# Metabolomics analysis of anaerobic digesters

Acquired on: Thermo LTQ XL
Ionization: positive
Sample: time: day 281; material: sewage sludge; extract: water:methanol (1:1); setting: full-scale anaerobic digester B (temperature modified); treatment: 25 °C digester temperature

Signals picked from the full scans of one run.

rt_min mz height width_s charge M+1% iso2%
10.84 186.921 5.0e4 39 - - -
10.84 187.012 3.5e4 16 - - -
10.84 435.009 3.4e4 24 - - -
10.84 680.018 3.1e4 23 - - -
10.84 658.091 3.1e4 14 - - -
10.84 82.945 3.0e4 35 - - -
10.84 391.102 2.2e4 7 - - -
10.85 516.010 8.9e4 23 - - -
10.85 64.017 7.1e4 4 - - -
10.85 269.011 5.4e4 23 - - -
10.85 353.005 4.3e4 13 - - -
10.85 187.008 4.3e4 11 - - -
10.85 187.032 3.4e4 7 - - -
10.85 64.023 3.3e4 4 - - -
10.85 105.017 1.6e4 7 - - -
10.85 371.080 1.5e4 10 - - -
10.86 543.981 2.4e4 7 - - -
10.88 104.982 4.3e4 27 - - -
10.88 186.976 3.7e4 10 - - -
10.88 269.021 2.0e4 12 - - -
10.88 584.984 1.9e4 6 - - -
10.88 93.809 1.7e4 38 - - -
10.88 106.045 1.6e4 5 - - -
10.89 331.077 2.2e4 10 - - -
10.91 268.977 4.8e4 14 - - -
10.92 292.959 6.0e4 5 - - -
10.92 517.012 2.7e4 19 - - -
10.92 173.788 1.5e4 10 - - -
10.92 194.623 1.4e4 13 - - -
10.92 375.250 1.4e4 7 - - -
10.94 530.981 2.4e4 16 - - -
10.94 240.999 1.8e4 10 - - -
10.94 414.077 1.7e4 15 - - -
10.95 332.074 3.9e4 30 - - -
10.95 246.951 3.8e4 18 - - -
10.95 351.011 3.6e4 4 - - -
10.95 350.993 3.5e4 4 - - -
10.95 374.963 3.5e4 32 - - -
10.95 426.988 3.0e4 33 - - -
10.97 408.960 3.5e4 39 - - -
10.98 142.938 2.0e5 12 - - -
10.98 328.926 8.8e4 15 - - -
10.98 268.097 2.2e4 7 - - -
10.98 574.936 2.1e4 7 - - -
10.99 492.932 3.0e4 17 - - -
11.01 246.923 1.4e5 13 - - -
11.01 330.059 2.0e4 10 - - -
11.02 187.003 6.7e4 30 - - -
11.02 410.929 5.3e4 10 - - -
11.02 274.105 4.4e4 9 - - -
11.02 134.117 3.7e4 12 - - -
11.02 483.622 1.4e4 6 - - -
11.04 258.131 1.8e5 10 - - -
11.04 104.988 1.4e5 6 - - -
11.04 66.149 2.2e4 30 - - -
11.08 104.990 3.0e5 13 - - -
11.08 597.173 2.2e4 28 - - -
11.10 186.999 1.6e5 17 - - -
11.10 104.996 1.4e5 17 - - -
11.10 187.004 5.4e4 9 - - -
11.10 186.977 2.4e4 11 - - -
11.10 62.060 2.1e4 16 - - -
11.10 432.979 1.8e4 9 - - -
11.11 105.023 7.3e4 7 - - -
11.11 105.012 1.8e4 11 - - -
11.13 226.988 7.3e4 41 - - -
11.13 268.991 5.7e4 11 - - -
11.13 106.996 3.3e4 29 - - -
11.13 62.981 2.7e4 30 - - -
11.13 595.198 2.2e4 17 - - -
11.13 680.019 1.4e4 7 - - -
11.13 212.086 1.3e4 7 - - -
11.14 576.086 5.0e4 37 - - -
11.14 326.957 3.9e4 38 - - -
11.14 82.945 3.8e4 11 - - -
11.15 74.096 2.8e4 8 - - -
11.15 391.102 1.9e4 8 - - -
11.15 104.967 1.3e4 7 - - -
11.15 105.018 1.3e4 5 - - -
11.15 104.967 1.2e4 7 - - -
11.15 105.019 1.0e4 5 - - -
11.17 88.075 5.3e4 18 - - -
11.17 90.976 1.3e4 8 - - -
11.17 104.945 1.2e4 8 - - -
11.18 80.948 1.3e5 51 - - -
11.18 287.116 7.5e4 15 - - -
11.18 448.980 4.5e4 10 - - -
11.18 453.083 1.7e4 12 - - -
11.20 483.622 1.9e4 7 - - -
11.20 572.965 1.4e4 10 - - -
11.21 658.091 2.7e4 23 - - -
11.21 508.989 2.3e4 33 - - -
11.21 186.977 2.0e4 27 - - -
11.23 390.099 2.0e5 79 1 12 10
11.23 494.083 1.1e5 64 - - -
11.23 344.984 7.8e4 45 - - -
11.23 162.950 6.4e4 13 - - -
11.23 82.945 3.8e4 9 - - -
11.23 268.097 3.2e4 10 - - -
11.23 106.045 2.5e4 9 - - -
11.23 279.159 2.0e4 8 - - -
11.23 254.983 1.9e4 12 - - -
11.23 194.626 1.4e4 24 - - -
11.24 463.626 3.0e4 11 - - -
11.24 240.109 2.5e4 15 - - -
11.26 244.954 1.2e5 53 - - -
11.27 105.008 4.1e4 9 - - -
11.27 186.958 1.8e4 32 - - -
11.29 186.982 1.4e4 10 - - -
11.30 104.976 5.2e4 10 - - -
11.30 105.007 4.6e4 25 - - -
11.31 320.094 3.2e4 8 - - -
11.31 121.974 2.3e4 24 - - -
11.31 101.071 1.5e4 6 - - -
11.33 508.990 2.3e4 18 - - -
11.33 495.086 2.2e4 27 - - -
11.34 128.953 5.0e4 34 - - -
11.34 64.022 2.3e4 5 - - -
11.34 330.060 1.6e4 17 - - -
11.36 186.991 7.4e4 20 - - -
11.36 453.137 1.6e4 11 - - -
11.36 311.095 1.3e4 10 - - -
11.36 761.017 1.2e4 6 - - -
11.36 480.619 1.0e4 7 - - -
11.37 166.016 3.8e4 5 - - -
11.37 414.076 1.8e4 37 - - -
11.37 187.032 1.7e4 22 - - -
11.39 161.092 2.8e4 10 - - -
11.39 66.149 2.1e4 41 - - -
11.39 178.125 1.8e4 5 - - -
11.39 375.250 1.6e4 15 - - -
11.40 289.113 1.6e4 26 - - -
11.42 213.090 1.2e4 7 - - -
11.43 413.084 2.7e4 28 - - -
11.45 218.943 4.5e4 6 - - -
11.45 187.005 1.9e4 6 - - -
11.45 330.062 1.6e4 4 - - -
11.45 99.360 1.3e4 8 - - -
11.46 82.026 7.1e4 22 - - -
11.46 308.933 1.3e4 11 - - -
11.47 60.044 3.9e5 24 - - -
11.47 164.029 1.9e4 20 - - -
11.49 287.116 1.2e5 21 - - -
11.49 325.073 4.6e4 12 - - -
11.49 105.002 1.7e4 5 - - -
11.49 279.159 1.6e4 10 - - -
11.49 158.996 1.3e4 7 - - -
11.50 203.972 3.0e4 27 - - -
11.50 483.622 2.6e4 17 - - -
11.50 105.104 1.8e4 11 - - -
11.50 246.951 1.6e4 10 - - -
11.50 268.975 1.4e4 8 - - -
11.50 104.122 1.3e4 6 - - -
11.50 199.039 1.1e4 10 - - -
11.52 308.101 5.6e4 4 - - -
11.52 451.150 2.9e4 33 - - -
11.52 285.975 2.9e4 54 - - -
11.52 268.992 2.7e4 10 - - -
11.52 104.110 2.5e4 8 - - -
11.52 426.988 2.4e4 24 - - -
11.52 104.111 2.3e4 17 - - -
11.52 277.061 1.8e4 11 - - -
11.52 516.009 1.3e4 17 - - -
11.52 247.128 9.9e3 11 - - -
11.53 412.081 2.1e5 71 1 7 -
11.53 366.975 1.4e5 43 - - -
11.53 448.978 5.7e4 38 - - -
11.53 331.081 4.9e4 22 - - -
11.53 530.981 3.1e4 28 - - -
11.53 286.108 3.1e4 7 - - -
11.53 453.083 2.6e4 14 - - -
11.53 106.971 2.6e4 32 - - -
11.53 510.057 2.0e4 30 - - -
11.53 101.071 1.7e4 10 - - -
11.53 299.044 1.3e4 16 - - -
11.53 262.091 1.2e4 7 - - -
11.56 594.203 2.9e4 50 - - -
11.56 242.962 2.2e4 32 - - -
11.58 198.085 1.8e4 13 - - -
11.58 240.109 1.5e4 7 - - -
11.59 60.044 3.7e5 7 - - -
11.59 180.987 6.8e4 7 - - -
11.59 268.097 4.8e4 12 - - -
11.59 121.969 2.3e4 12 - - -
11.59 104.978 1.3e4 14 - - -
11.61 192.024 2.2e4 17 - - -
11.61 187.003 1.9e4 7 - - -
11.61 443.628 1.8e4 7 - - -
11.61 484.123 1.0e4 10 - - -
11.62 288.117 2.7e4 11 - - -
11.62 371.079 2.5e4 17 - - -
11.63 148.060 8.1e4 16 - - -
11.63 428.054 4.7e4 25 - - -
11.63 286.105 2.0e4 8 - - -
11.63 62.981 1.7e4 16 - - -
11.65 171.149 3.2e4 4 - - -
11.65 308.086 2.6e4 12 - - -
11.65 460.622 1.9e4 5 - - -
11.65 196.952 1.6e4 4 - - -
11.65 218.033 1.3e4 9 - - -
11.66 204.967 4.9e4 38 - - -
11.66 310.099 3.6e4 17 - - -
11.66 367.978 1.6e4 16 - - -
11.68 325.073 9.1e4 15 - - -
11.68 594.205 3.0e4 10 - - -
11.68 216.062 2.8e4 4 - - -
11.68 80.993 1.8e4 11 - - -
11.68 330.059 1.3e4 12 - - -
11.68 389.213 9.6e3 7 - - -
11.69 406.072 5.6e4 48 - - -
11.69 331.081 5.2e4 5 - - -
11.69 308.088 3.3e4 31 - - -
11.69 597.171 2.4e4 22 - - -
11.69 391.103 2.0e4 21 - - -
11.69 173.788 1.7e4 54 - - -
11.69 495.085 1.7e4 11 - - -
11.69 286.123 1.6e4 11 - - -
11.69 464.953 1.3e4 14 - - -
11.71 286.970 3.0e4 30 - - -
11.71 238.044 1.6e4 3 - - -
11.71 194.630 1.4e4 30 - - -
11.72 346.051 9.2e4 39 - - -
11.72 452.635 3.5e4 56 - - -
11.72 246.951 2.5e4 12 - - -
11.72 615.184 2.5e4 32 - - -
11.72 286.106 2.5e4 14 - - -
11.72 613.145 1.2e4 9 - - -
11.74 309.099 2.3e5 105 - - -
11.74 260.928 3.9e4 5 - - -
11.74 176.102 1.7e4 25 - - -
11.74 311.095 1.6e4 11 - - -
11.74 78.955 1.4e4 16 - - -
11.75 122.964 7.8e4 44 - - -
11.75 214.084 1.2e4 4 - - -
11.77 362.025 1.4e4 6 - - -
11.78 326.068 6.8e4 25 - - -
11.78 479.276 2.2e4 26 - - -
11.80 611.172 1.5e4 13 - - -
11.81 609.175 5.9e4 30 - - -
11.81 595.197 2.8e4 28 - - -
11.81 288.117 2.1e4 18 - - -
11.81 222.152 1.6e4 6 - - -
11.81 99.360 9.8e3 10 - - -
11.82 165.113 4.2e4 11 - - -
11.82 308.089 3.5e4 13 - - -
11.82 382.949 2.5e4 28 - - -
11.82 269.003 2.1e4 11 - - -
11.82 435.250 1.7e4 27 - - -
11.82 80.993 1.7e4 8 - - -
11.82 451.646 1.2e4 11 - - -
11.82 186.976 9.8e3 8 - - -
11.84 195.079 2.1e5 15 - - -
11.84 217.061 1.2e5 11 - - -
11.84 300.946 6.9e4 39 - - -
11.84 192.141 6.5e4 31 - - -
11.84 239.043 4.7e4 9 - - -
11.84 212.106 3.3e4 11 - - -
11.84 178.125 3.1e4 14 - - -
11.84 375.250 1.9e4 38 - - -
11.84 134.117 1.8e4 18 - - -
11.84 98.918 1.7e4 88 - - -
11.85 80.948 8.0e4 21 - - -
11.85 82.026 3.7e4 10 - - -
11.85 233.035 2.4e4 16 - - -
11.85 142.938 1.5e4 12 - - -
11.85 321.046 1.3e4 13 - - -
11.85 318.165 1.0e4 11 - - -
11.87 156.042 2.6e4 35 - - -
11.87 330.062 2.2e4 9 - - -
11.87 218.033 2.1e4 24 - - -
11.87 311.094 1.5e4 34 - - -
11.87 255.017 1.5e4 16 - - -
11.88 212.086 2.7e4 47 - - -
11.88 426.988 2.2e4 10 - - -
11.88 220.941 2.0e4 29 - - -
11.88 65.012 1.6e4 14 - - -
11.88 308.933 1.5e4 7 - - -
11.88 197.075 1.3e4 10 - - -
11.88 414.077 1.0e4 18 - - -
11.88 262.925 1.0e4 11 - - -
11.90 136.940 3.3e5 18 - - -
11.90 106.996 1.3e4 13 - - -
11.90 214.084 1.0e4 12 - - -
11.91 326.067 7.3e4 14 - - -
11.91 74.096 4.5e4 5 - - -
11.91 289.112 1.4e4 11 - - -
11.93 81.987 6.2e4 61 - - -
11.93 286.106 2.6e4 23 - - -
11.93 120.969 1.6e4 7 - - -
11.93 104.109 9.7e3 11 - - -
11.93 153.063 9.6e3 4 - - -
11.94 96.921 4.2e4 5 - - -
11.94 144.927 1.8e4 33 - - -
11.96 76.075 6.0e4 11 - - -
11.96 138.938 3.5e4 33 - - -
11.96 594.206 3.1e4 15 - - -
11.96 413.083 1.4e4 11 - - -
11.96 348.048 9.2e3 10 - - -
11.97 286.122 2.5e4 13 - - -
11.97 186.991 2.0e4 12 - - -
11.97 308.109 1.4e4 11 - - -
11.97 286.099 1.3e4 11 - - -
11.99 567.329 1.1e4 11 - - -
12.00 368.051 1.2e4 9 - - -
12.01 76.075 4.6e4 11 - - -
12.01 107.966 1.4e4 8 - - -
12.01 247.129 1.3e4 11 - - -
12.03 186.999 1.7e4 19 - - -
12.03 277.061 1.3e4 25 - - -
12.04 64.017 4.3e4 8 - - -
12.04 178.924 1.2e4 11 - - -
12.09 218.943 1.2e5 50 - - -
12.09 165.109 4.1e4 31 - - -
12.09 360.958 2.9e4 63 - - -
12.09 611.173 1.5e4 7 - - -
12.09 327.070 9.8e3 8 - - -
12.09 402.047 7.9e3 10 - - -
12.10 82.026 3.5e4 11 - - -
12.10 389.214 1.2e4 7 - - -
12.10 458.347 9.4e3 10 - - -
12.12 262.981 9.4e4 94 - - -
12.12 82.945 2.2e4 9 - - -
12.12 76.503 8.4e3 28 - - -
12.13 428.055 2.7e4 24 - - -
12.15 331.081 2.8e4 21 - - -
12.15 610.178 1.1e4 14 - - -
12.16 96.921 4.4e4 40 - - -
12.16 90.091 1.6e4 10 - - -
12.16 308.082 1.3e4 16 - - -
12.16 187.107 1.1e4 8 - - -
12.18 62.981 1.7e4 23 - - -
12.18 391.102 1.4e4 20 - - -
12.18 286.099 1.3e4 6 - - -
12.19 325.072 7.9e4 7 - - -
12.19 80.948 5.4e4 25 - - -
12.19 567.328 1.1e4 14 - - -
12.21 136.940 3.9e5 19 - - -
12.21 382.949 1.3e4 17 - - -
12.21 142.938 1.3e4 16 - - -
12.22 308.088 3.3e4 18 - - -
12.22 366.054 3.0e4 46 - - -
12.22 186.991 1.6e4 6 - - -
12.22 178.924 1.3e4 11 - - -
12.22 452.634 1.1e4 7 - - -
12.24 82.026 3.3e4 9 - - -
12.24 176.139 1.4e4 5 - - -
12.24 158.984 8.4e3 10 - - -
12.25 217.062 1.4e4 15 - - -
12.25 611.171 1.3e4 13 - - -
12.25 151.096 8.5e3 10 - - -
12.26 101.070 2.2e4 31 - - -
12.26 217.104 1.3e4 5 - - -
12.26 194.634 1.2e4 26 - - -
12.26 146.093 9.6e3 6 - - -
12.28 285.975 1.4e4 16 - - -
12.29 88.075 9.3e4 34 - - -
12.29 325.073 9.2e4 34 - - -
12.29 96.922 4.1e4 8 - - -
12.29 286.106 3.3e4 11 - - -
12.31 330.061 1.2e4 11 - - -
12.32 326.067 8.0e4 16 - - -
12.32 204.141 2.0e4 9 - - -
12.32 308.105 1.7e4 11 - - -
12.32 144.927 1.6e4 7 - - -
12.32 78.955 1.3e4 10 - - -
12.32 106.996 1.1e4 7 - - -
12.32 242.961 1.1e4 13 - - -
12.34 165.109 5.8e4 18 - - -
12.34 288.117 2.5e4 23 - - -
12.35 90.091 2.7e4 20 - - -
12.37 214.083 1.3e4 34 - - -
12.40 451.647 2.0e4 19 - - -
12.40 593.703 9.7e3 8 - - -
12.41 382.028 2.2e4 51 - - -
12.41 368.051 1.4e4 17 - - -
12.41 286.127 1.4e4 22 - - -
12.43 104.990 3.7e4 11 - - -
12.43 459.137 1.6e4 38 2 62 -
12.44 286.098 1.9e4 20 - - -
12.44 311.095 1.9e4 18 - - -
12.44 289.113 1.6e4 11 - - -
12.44 359.265 1.1e4 23 - - -
12.44 122.945 1.1e4 13 - - -
12.44 384.082 9.7e3 15 - - -
12.44 277.061 9.2e3 11 - - -
12.44 270.093 9.0e3 4 - - -
12.46 594.204 3.3e4 28 - - -
12.46 458.348 1.7e4 11 - - -
12.46 308.080 1.2e4 11 - - -
12.47 222.152 2.0e4 20 - - -
12.47 601.188 1.6e4 33 - - -
12.47 62.981 1.1e4 5 - - -
12.49 104.107 2.2e5 15 - - -
12.49 345.170 2.1e4 6 - - -
12.49 76.075 1.7e4 12 - - -
12.49 205.082 1.4e4 12 - - -
12.50 593.201 1.7e5 78 - - -
12.50 458.635 2.7e4 38 - - -
12.52 308.102 3.8e4 11 - - -
12.52 128.953 1.3e4 10 - - -
